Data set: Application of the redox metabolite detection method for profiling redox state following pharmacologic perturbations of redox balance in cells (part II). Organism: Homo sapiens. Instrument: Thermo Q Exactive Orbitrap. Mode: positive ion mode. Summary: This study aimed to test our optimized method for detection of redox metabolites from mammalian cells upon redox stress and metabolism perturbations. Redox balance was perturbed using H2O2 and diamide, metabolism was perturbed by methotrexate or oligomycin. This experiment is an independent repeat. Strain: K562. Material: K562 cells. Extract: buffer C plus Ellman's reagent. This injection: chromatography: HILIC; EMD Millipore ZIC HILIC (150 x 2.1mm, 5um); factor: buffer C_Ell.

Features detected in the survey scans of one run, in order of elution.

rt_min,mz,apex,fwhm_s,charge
3.97,391.283,1.4e5,11,-
3.97,191.164,1.3e5,15,-
3.97,300.201,9.3e4,13,-
3.97,91.771,6.4e4,8,-
4.00,159.117,1.2e5,21,-
4.04,818.928,1.6e5,13,-
4.04,279.101,1.5e5,11,-
4.04,90.546,1.4e5,30,-
4.04,462.144,1.3e5,19,-
4.04,172.097,1.3e5,25,-
4.04,146.980,9.2e4,8,-
4.04,234.184,8.5e4,11,-
4.04,163.075,7.8e4,8,-
4.07,251.077,7.4e5,15,-
4.07,137.046,5.5e5,17,-
4.07,102.128,3.4e5,139,-
4.07,258.108,2.8e5,19,-
4.11,491.981,3.1e5,49,-
4.11,335.126,3.1e5,11,-
4.11,391.282,1.8e5,13,-
4.11,163.133,1.3e5,11,-
4.11,111.091,1.1e5,8,-
4.11,116.107,1.0e5,11,-
4.14,112.050,4.3e5,17,-
4.14,91.054,1.1e5,8,-
4.18,414.234,4.8e5,17,-
4.18,420.318,1.8e5,75,-
4.18,445.034,1.6e5,13,-
4.18,74.097,1.2e5,13,-
4.18,219.174,1.2e5,25,-
4.21,436.932,2.5e5,25,-
4.21,180.086,1.7e5,21,-
4.21,158.117,1.5e5,13,-
4.25,215.102,2.7e5,17,-
4.25,814.629,1.2e5,8,-
4.28,444.031,1.1e6,38,-
4.28,186.076,2.8e5,11,-
4.28,414.099,2.6e5,8,-
4.28,128.070,1.3e5,8,-
4.32,137.065,3.6e5,15,-
4.32,180.065,2.9e5,23,-
4.36,290.123,9.6e5,17,-
4.39,396.979,1.1e6,32,-
4.39,336.023,1.0e6,36,-
4.39,414.058,7.4e5,19,-
4.39,415.037,7.3e5,19,-
4.39,103.500,6.1e5,28,-
4.39,326.145,3.5e5,13,-
4.43,356.114,1.5e5,8,-
4.46,220.106,4.7e5,17,-
4.46,415.160,2.7e5,15,-
4.46,146.117,2.4e5,19,-
4.46,203.110,2.2e5,11,-
4.46,90.108,1.6e5,15,-
4.50,187.126,1.4e5,11,-
4.53,168.011,3.0e5,62,-
4.53,166.072,2.7e5,17,-
4.53,177.127,2.4e5,13,-
4.53,412.861,2.3e5,21,-
4.53,158.154,1.7e5,8,-
4.57,414.050,1.2e6,38,-
4.57,380.963,6.1e5,38,-
4.57,115.063,4.1e5,15,-
4.57,350.986,3.2e5,23,-
4.57,103.751,1.6e5,32,-
4.57,90.547,1.6e5,13,-
4.60,413.951,5.5e5,15,-
4.60,89.995,3.5e5,36,-
4.64,364.989,2.7e5,19,-
4.64,98.023,2.5e5,13,-
4.67,103.500,8.0e5,19,-
4.67,221.115,5.0e5,23,-
4.67,89.997,4.2e5,38,-
4.67,328.138,2.3e5,21,-
4.67,91.771,1.3e5,15,-
4.71,227.084,1.1e6,11,-
4.71,511.138,7.8e5,25,-
4.71,229.154,7.5e5,21,-
4.71,90.055,3.2e5,36,-
4.71,220.031,1.8e5,8,-
4.74,158.117,1.1e6,17,-
4.74,215.139,6.8e5,15,-
4.74,180.077,5.0e5,8,-
4.74,114.037,4.6e5,11,-
4.74,394.016,4.1e5,11,-
4.74,319.020,3.7e5,28,-
4.74,128.053,2.9e5,11,-
4.74,139.123,2.4e5,75,-
4.74,88.278,2.1e5,11,-
4.74,91.053,2.0e5,17,-
4.74,166.062,1.9e5,11,-
4.74,166.110,1.8e5,15,-
4.78,167.083,1.1e6,13,-
4.78,107.049,9.3e5,11,-
4.78,175.110,9.0e5,13,-
4.78,91.054,8.3e5,13,-
4.78,426.205,7.8e5,8,-
4.78,104.057,7.5e5,11,-
4.78,289.055,7.1e5,15,-
4.78,121.078,6.2e5,13,-
